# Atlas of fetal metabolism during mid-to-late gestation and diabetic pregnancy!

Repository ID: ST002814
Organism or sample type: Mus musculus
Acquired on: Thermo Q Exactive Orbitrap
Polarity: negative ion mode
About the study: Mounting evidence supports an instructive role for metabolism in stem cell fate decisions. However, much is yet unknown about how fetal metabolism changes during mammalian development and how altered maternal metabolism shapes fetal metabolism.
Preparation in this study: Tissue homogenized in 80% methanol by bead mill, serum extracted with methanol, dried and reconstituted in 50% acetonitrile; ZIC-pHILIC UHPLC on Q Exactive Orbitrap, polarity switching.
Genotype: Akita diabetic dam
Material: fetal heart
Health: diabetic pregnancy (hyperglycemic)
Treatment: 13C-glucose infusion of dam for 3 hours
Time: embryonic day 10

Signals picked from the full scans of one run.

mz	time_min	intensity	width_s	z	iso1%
356.8607	10.92	1.9e4	41	-	-
236.8732	10.92	1.9e4	27	-	-
134.9241	10.92	1.8e4	86	-	-
232.0454	10.92	1.6e4	41	-	-
274.0101	10.92	1.3e4	38	-	-
195.0323	10.92	1.2e4	28	-	-
601.9865	10.92	1.2e4	34	-	-
126.0547	10.92	1.2e4	435	-	-
176.9348	10.98	2.6e5	51	-	-
314.9047	10.98	2.3e5	45	-	-
139.9976	10.98	1.5e5	20	-	-
412.8814	10.98	1.2e5	34	-	-
254.9126	10.98	9.8e4	45	-	-
238.9096	10.98	9.1e4	72	-	-
195.9911	10.98	8.4e4	34	-	-
237.0244	10.98	8.0e4	17	-	-
225.0144	10.98	7.1e4	40	-	-
152.9257	10.98	6.2e4	90	-	-
434.8632	10.98	6.2e4	38	-	-
223.0237	10.98	5.9e4	13	-	-
217.0345	10.98	4.6e4	38	-	-
232.8926	10.98	3.8e4	72	-	-
358.8684	10.98	3.6e4	48	-	-
532.8415	10.98	3.5e4	31	-	-
179.0088	10.98	2.9e4	24	-	-
216.9803	10.98	2.6e4	27	-	-
334.8789	10.98	2.5e4	34	-	-
250.0101	10.98	2.4e4	31	-	-
510.8589	10.98	2.3e4	31	-	-
256.0458	10.98	2.2e4	17	-	-
214.0347	10.98	2.0e4	17	-	-
147.0074	10.98	1.9e4	14	-	-
352.8510	10.98	1.9e4	48	-	-
215.9963	10.98	1.9e4	13	-	-
390.8997	10.98	1.9e4	27	-	-
380.8501	10.98	1.6e4	62	-	-
330.8789	10.98	1.6e4	62	-	-
630.8173	10.98	1.6e4	20	-	-
289.0566	10.98	1.3e4	110	-	-
450.8273	10.98	1.2e4	34	-	-
216.9275	11.03	4.0e5	62	-	-
308.0568	11.03	2.3e5	100	1	9
118.9502	11.03	2.0e5	90	-	-
157.0129	11.03	1.2e5	20	-	-
136.9608	11.03	1.0e5	90	-	-
220.8988	11.03	6.8e4	72	-	-
190.9976	11.03	6.7e4	20	-	-
147.0286	11.03	6.4e4	51	-	-
428.0154	11.03	5.8e4	65	-	-
150.9693	11.03	4.5e4	20	-	-
254.8748	11.03	3.6e4	79	-	-
456.8457	11.03	3.3e4	35	-	-
504.0103	11.03	3.3e4	41	-	-
525.9927	11.03	3.1e4	41	-	-
189.1236	11.03	2.7e4	17	-	-
554.8218	11.03	2.1e4	34	-	-
173.0442	11.03	2.0e4	61	-	-
547.9751	11.03	2.0e4	41	-	-
623.9689	11.03	2.0e4	38	-	-
252.9236	11.03	1.8e4	48	-	-
244.0455	11.03	1.6e4	24	-	-
454.8378	11.03	1.6e4	34	-	-
217.9755	11.03	1.5e4	17	-	-
278.8897	11.03	1.4e4	72	-	-
196.9499	11.03	1.4e4	48	-	-
352.8608	11.03	1.4e4	45	-	-
240.8892	11.03	1.3e4	73	-	-
645.9506	11.03	1.2e4	17	-	-
396.8529	11.03	1.2e4	34	-	-
268.0207	11.03	1.1e4	17	-	-
207.0037	11.09	1.1e5	24	-	-
207.0137	11.09	1.0e5	24	-	-
198.9168	11.09	9.3e4	65	-	-
406.0336	11.09	6.1e4	48	-	-
163.0137	11.09	5.8e4	20	-	-
267.0354	11.09	2.9e4	17	-	-
276.8945	11.09	2.2e4	48	-	-
215.0188	11.09	2.1e4	21	-	-
174.0395	11.09	1.9e4	24	-	-
231.9991	11.09	1.9e4	31	-	-
481.9759	11.09	1.8e4	28	-	-
335.1006	11.09	1.5e4	62	-	-
236.9018	11.09	1.4e4	24	-	-
478.8276	11.09	1.2e4	31	-	-
125.0594	11.09	1.1e4	415	-	-
133.0129	11.15	1.9e5	21	1	8
205.0343	11.15	1.9e5	21	1	10
304.0779	11.15	1.6e5	18	-	-
131.0812	11.15	1.3e5	24	-	-
336.8865	11.15	1.2e5	41	-	-
177.0029	11.15	8.9e4	21	-	-
166.9643	11.15	8.4e4	21	-	-
251.0408	11.15	6.6e4	24	-	-
402.0548	11.15	5.9e4	14	-	-
95.0236	11.15	4.8e4	17	-	-
370.9992	11.15	3.0e4	21	-	-
338.9877	11.15	2.0e4	38	-	-
223.9940	11.15	1.9e4	21	-	-
124.0027	11.15	1.7e4	18	-	-
267.0746	11.15	1.7e4	45	-	-
254.0300	11.15	1.6e4	59	-	-
146.0446	11.15	1.5e4	144	-	-
186.0031	11.15	1.4e4	21	-	-
229.0589	11.15	1.4e4	14	-	-
197.0191	11.15	1.3e4	28	-	-
184.9745	11.15	1.3e4	14	-	-
267.0059	11.15	1.2e4	18	-	-
304.0603	11.20	2.5e5	18	1	12
158.9428	11.20	1.4e5	86	-	-
203.0186	11.20	8.4e4	28	-	-
170.9957	11.20	6.6e4	116	-	-
213.0033	11.20	2.7e4	24	-	-
449.9978	11.20	2.6e4	66	-	-
167.9430	11.20	2.5e4	79	-	-
330.0385	11.20	2.4e4	83	-	-
163.0238	11.20	2.3e4	38	-	-
174.9167	11.20	2.2e4	79	-	-
245.0296	11.20	2.1e4	31	-	-
196.9281	11.20	2.0e4	76	-	-
258.8909	11.20	2.0e4	73	-	-
370.0192	11.20	1.5e4	18	-	-
185.0259	11.20	1.4e4	24	-	-
176.0205	11.20	1.4e4	18	-	-
199.0234	11.20	1.3e4	18	-	-
239.0189	11.20	1.2e4	31	-	-
251.0288	11.20	1.2e4	14	-	-
198.0146	11.26	1.8e5	18	-	-
126.0295	11.26	7.4e4	18	-	-
161.0442	11.26	6.2e4	65	-	-
180.9510	11.26	4.8e4	90	-	-
178.0247	11.26	4.8e4	21	-	-
176.9406	11.26	3.4e4	83	-	-
422.0865	11.26	2.8e4	14	-	-
232.9017	11.26	2.5e4	45	-	-
204.0041	11.26	2.3e4	28	-	-
247.0453	11.26	1.7e4	38	-	-
261.0246	11.26	1.7e4	18	-	-
80.0104	11.26	1.2e4	114	-	-
267.0142	11.26	1.1e4	14	-	-
116.9816	11.32	1.0e5	24	-	-
286.0126	11.32	7.2e4	83	-	-
224.9149	11.32	6.6e4	83	-	-
260.8917	11.32	6.4e4	72	-	-
192.9185	11.32	4.5e4	83	-	-
117.0039	11.32	4.1e4	14	-	-
307.9946	11.32	2.8e4	79	-	-
300.8841	11.32	1.9e4	73	-	-
294.9046	11.32	1.7e4	73	-	-
276.8657	11.32	1.5e4	69	-	-
204.9121	11.32	1.2e4	69	-	-
99.0072	11.38	4.9e4	18	-	-
234.0036	11.38	4.8e4	25	-	-
386.0328	11.38	3.6e4	21	-	-
184.9518	11.38	2.0e4	38	-	-
234.9254	11.38	1.9e4	83	-	-
294.8673	11.38	1.7e4	69	-	-
172.9569	11.38	1.5e4	114	-	-
347.9869	11.38	1.1e4	62	-	-
197.0081	11.44	2.2e5	21	-	-
223.0237	11.44	5.6e4	17	-	-
179.0201	11.44	3.5e4	21	-	-
223.0099	11.44	2.4e4	21	-	-
226.0094	11.44	1.6e4	55	-	-
316.8267	11.44	1.6e4	17	-	-
240.8700	11.49	3.0e5	20	-	-
163.9977	11.49	3.0e5	24	1	8
162.8922	11.49	2.8e5	20	-	-
238.8693	11.49	2.3e5	20	-	-
237.8704	11.49	2.0e5	20	-	-
160.8914	11.49	1.9e5	20	-	-
234.8714	11.49	1.9e5	20	-	-
159.8926	11.49	1.9e5	20	-	-
156.8935	11.49	1.6e5	20	-	-
242.8721	11.49	1.2e5	20	-	-
164.8942	11.49	1.1e5	20	-	-
161.8928	11.49	1.1e5	20	-	-
239.8706	11.49	1.1e5	20	-	-
236.8693	11.49	1.0e5	20	-	-
158.8918	11.49	9.9e4	20	-	-
222.0147	11.49	4.5e4	31	-	-
242.8592	11.49	4.3e4	20	-	-
320.8364	11.49	2.9e4	17	-	-
253.0385	11.49	2.8e4	14	-	-
239.8600	11.49	2.6e4	17	-	-
322.8252	11.49	2.4e4	17	-	-
236.8607	11.49	2.2e4	20	-	-
187.1192	11.49	1.9e4	17	-	-
214.0345	11.49	1.9e4	20	-	-
320.8249	11.49	1.8e4	14	-	-
314.8378	11.49	1.8e4	17	-	-
241.8694	11.49	1.7e4	14	-	-
242.0298	11.49	1.7e4	21	-	-
317.8365	11.49	1.7e4	14	-	-
318.8356	11.49	1.6e4	14	-	-
319.8258	11.49	1.5e4	14	-	-
312.8554	11.49	1.3e4	17	-	-
310.8540	11.49	1.2e4	14	-	-
228.0042	11.49	1.2e4	38	-	-
127.0135	11.55	1.7e5	21	-	-
189.0030	11.55	8.6e4	21	-	-
156.0289	11.55	6.2e4	17	-	-
236.0193	11.55	2.1e4	24	-	-
190.0132	11.55	1.9e4	24	-	-
226.9938	11.55	1.8e4	24	-	-
156.0038	11.61	4.5e5	21	1	4
112.0138	11.61	7.5e4	21	-	-
111.0186	11.61	6.4e4	28	-	-
698.9849	11.61	3.1e4	17	-	-
292.0198	11.61	2.0e4	21	-	-
218.0298	11.61	2.0e4	45	-	-
266.0300	11.61	1.3e4	24	-	-
585.0457	11.67	2.8e5	17	1	21
173.0079	11.67	2.2e5	28	1	6
582.0355	11.67	1.7e5	17	1	47
584.0422	11.67	7.9e4	17	-	-
207.9877	11.67	7.3e4	24	-	-
182.0085	11.67	5.3e4	21	-	-
601.0081	11.67	4.7e4	17	1	37
235.0240	11.67	3.5e4	21	-	-
289.0094	11.67	3.3e4	17	-	-
180.0290	11.67	3.2e4	24	-	-
182.9796	11.67	2.3e4	100	-	-
607.0284	11.67	2.2e4	17	-	-
402.9939	11.67	2.0e4	14	-	-
622.9898	11.67	1.9e4	14	-	-
279.0722	11.67	1.7e4	17	-	-
604.0176	11.67	1.6e4	14	-	-
159.1127	11.67	1.5e4	21	-	-
290.0290	11.67	1.5e4	80	-	-
250.9470	11.67	1.2e4	56	-	-
136.0391	11.67	1.2e4	172	-	-
145.0129	11.67	1.1e4	17	-	-
267.0253	11.67	1.1e4	17	-	-
129.0179	11.73	3.5e5	17	1	6
225.0032	11.73	1.2e5	17	-	-
225.9984	11.73	5.7e4	17	-	-
274.8717	11.73	2.8e4	24	-	-
140.9769	11.73	2.7e4	65	-	-
206.9925	11.73	2.7e4	14	-	-
182.9457	11.73	2.7e4	135	-	-
233.0296	11.73	2.5e4	38	-	-
240.0142	11.73	2.5e4	59	-	-
249.0247	11.73	2.2e4	35	-	-
189.9806	11.73	2.0e4	24	-	-
222.9988	11.78	3.8e4	45	-	-
156.9474	11.78	2.7e4	93	-	-
272.8827	11.78	2.6e4	28	-	-
521.9818	11.78	1.8e4	38	-	-
228.9311	11.78	1.5e4	73	-	-
380.8679	11.78	1.4e4	52	-	-
194.8998	11.78	1.3e4	21	-	-
194.9048	11.84	3.0e5	35	-	-
196.8938	11.84	2.6e5	38	-	-
166.0134	11.84	1.8e5	28	1	6
195.9048	11.84	4.8e4	31	-	-
247.0090	11.84	4.1e4	25	-	-
178.8834	11.84	2.4e4	38	-	-
222.9141	11.84	2.0e4	73	-	-
264.9078	11.84	1.8e4	76	-	-
216.9148	11.84	1.8e4	69	-	-
307.9807	11.84	1.3e4	18	-	-
118.9314	11.84	1.2e4	28	-	-
255.0251	11.84	1.2e4	32	-	-
197.8939	11.90	3.0e4	35	-	-
239.0227	11.90	2.6e4	18	-	-
249.9988	11.90	2.0e4	24	-	-
236.8866	11.90	1.5e4	41	-	-
192.9107	11.90	1.4e4	32	-	-
116.9407	11.90	1.3e4	28	-	-
485.1975	11.90	1.3e4	18	-	-
207.0037	11.95	6.3e4	21	-	-
182.9561	11.95	6.1e4	21	-	-
139.9738	11.95	6.0e4	18	-	-
216.8528	11.95	5.6e4	28	-	-
323.1451	11.95	4.9e4	28	-	-
240.9074	11.95	4.5e4	18	-	-
118.9255	11.95	4.0e4	45	-	-
390.9511	11.95	2.5e4	18	-	-
222.9243	11.95	2.3e4	42	-	-
316.8890	11.95	2.1e4	45	-	-
163.0137	11.95	1.9e4	18	-	-
116.9133	11.95	1.7e4	41	-	-
260.9097	11.95	1.7e4	149	-	-
180.9569	11.95	1.5e4	52	-	-
162.9635	11.95	1.3e4	14	-	-
156.9198	11.95	1.2e4	31	-	-
116.9229	11.95	1.2e4	21	-	-
117.9273	12.02	1.7e5	45	-	-
114.9327	12.02	6.8e4	45	-	-
204.0041	12.02	5.8e4	21	-	-
134.8933	12.02	2.6e4	45	-	-
300.9016	12.02	2.4e4	35	-	-
179.0339	12.02	1.9e4	35	-	-
184.9512	12.02	1.9e4	55	-	-
217.8531	12.02	1.5e4	21	-	-
143.9143	12.08	1.9e5	45	-	-
204.0140	12.08	6.0e4	21	-	-
132.0289	12.08	3.5e4	24	-	-
99.9243	12.08	2.5e4	52	-	-
280.9091	12.08	2.5e4	62	-	-
144.9145	12.08	2.2e4	48	-	-
190.9977	12.08	1.8e4	17	-	-
266.9320	12.08	1.6e4	21	-	-
358.8859	12.08	1.6e4	65	-	-
138.9091	12.08	1.5e4	38	-	-
206.0311	12.08	1.5e4	14	-	-
96.9714	12.08	1.2e4	21	-	-
116.9420	12.08	1.2e4	21	-	-
187.9042	12.08	1.2e4	124	-	-
220.9419	12.08	1.1e4	58	-	-
241.0095	12.13	8.6e4	35	-	-
176.0091	12.13	4.2e4	21	-	-
208.9750	12.13	2.3e4	35	-	-
197.0191	12.13	1.4e4	28	-	-
191.0335	12.13	1.1e4	14	-	-
131.9925	12.19	9.3e4	17	-	-
174.9874	12.19	4.3e4	17	-	-
278.9199	12.19	2.6e4	149	-	-
233.9818	12.19	2.1e4	17	-	-
321.0139	12.19	1.6e4	34	-	-
203.0552	12.19	1.4e4	24	-	-
261.0610	12.19	1.1e4	28	-	-
171.0036	12.25	3.6e4	20	-	-
87.0072	12.25	3.0e4	17	-	-
182.9302	12.25	2.9e4	97	-	-
265.0446	12.25	2.8e4	38	-	-
174.9363	12.25	2.4e4	17	-	-
205.9696	12.25	1.6e4	14	-	-
327.0310	12.25	1.4e4	24	-	-
193.0129	12.25	1.4e4	14	-	-
276.0143	12.25	1.2e4	89	-	-
265.0566	12.30	3.4e5	27	1	7
225.0072	12.30	7.7e4	20	-	-
243.0745	12.30	7.3e4	24	-	-
115.9193	12.30	6.0e4	20	-	-
385.0150	12.30	5.2e4	27	-	-
122.0233	12.30	4.9e4	55	-	-
245.0228	12.30	3.9e4	20	-	-
433.1434	12.30	3.8e4	20	-	-
251.0617	12.30	3.3e4	27	-	-
250.9939	12.30	3.1e4	21	-	-
281.0214	12.30	2.7e4	31	-	-
476.1439	12.30	2.5e4	27	-	-
334.1412	12.30	2.4e4	27	-	-
291.0546	12.30	1.9e4	24	-	-
237.0032	12.30	1.9e4	13	-	-
427.1266	12.30	1.8e4	20	-	-
145.0908	12.30	1.5e4	17	-	-
228.0141	12.30	1.5e4	28	-	-
413.1368	12.30	1.4e4	17	-	-
455.1257	12.30	1.3e4	17	-	-
243.0806	12.30	1.2e4	24	-	-
159.1015	12.30	1.2e4	428	-	-
395.0260	12.30	1.2e4	24	-	-
447.0071	12.30	1.2e4	20	-	-
313.1851	12.36	1.5e5	24	1	14
185.0895	12.36	1.5e5	31	1	7
210.9908	12.36	1.2e5	20	-	-
200.9423	12.36	6.6e4	138	-	-
229.0797	12.36	6.3e4	31	-	-
219.0654	12.36	6.2e4	31	-	-
287.0384	12.36	5.6e4	31	-	-
160.9342	12.36	5.1e4	34	-	-
223.0871	12.36	4.5e4	34	-	-
173.0079	12.36	4.1e4	17	-	-
291.2034	12.36	4.0e4	14	-	-
238.1270	12.36	4.0e4	522	-	-
185.0080	12.36	3.3e4	14	-	-
204.9978	12.36	3.0e4	27	-	-
356.1854	12.36	2.9e4	24	-	-
331.1830	12.36	2.6e4	24	-	-
317.0490	12.36	2.5e4	31	-	-
204.9414	12.36	2.5e4	20	-	-
351.1821	12.36	2.4e4	24	-	-
223.9942	12.36	2.4e4	24	-	-
411.1491	12.36	2.2e4	20	-	-
285.0367	12.36	2.2e4	34	-	-
269.0727	12.36	2.1e4	24	-	-
347.1603	12.36	2.0e4	17	-	-
293.0788	12.36	2.0e4	24	-	-
353.1773	12.36	1.7e4	14	-	-
146.0940	12.36	1.7e4	17	-	-
139.0057	12.36	1.7e4	117	-	-
363.0205	12.36	1.6e4	27	-	-
233.1113	12.36	1.4e4	20	-	-
345.0574	12.36	1.4e4	51	-	-
378.9974	12.36	1.4e4	24	-	-
315.0601	12.36	1.3e4	24	-	-
188.0919	12.36	1.1e4	82	-	-
165.0181	12.42	3.4e5	24	1	9
175.0236	12.42	1.2e5	17	-	-
203.0877	12.42	4.9e4	34	-	-
219.0137	12.42	3.5e4	20	-	-
247.0453	12.42	2.6e4	34	-	-
281.0301	12.42	2.4e4	31	-	-
213.0031	12.42	2.3e4	20	-	-
140.0703	12.42	2.2e4	387	-	-
227.0188	12.42	2.2e4	24	-	-
184.0601	12.42	1.8e4	200	-	-
295.0671	12.42	1.8e4	27	-	-
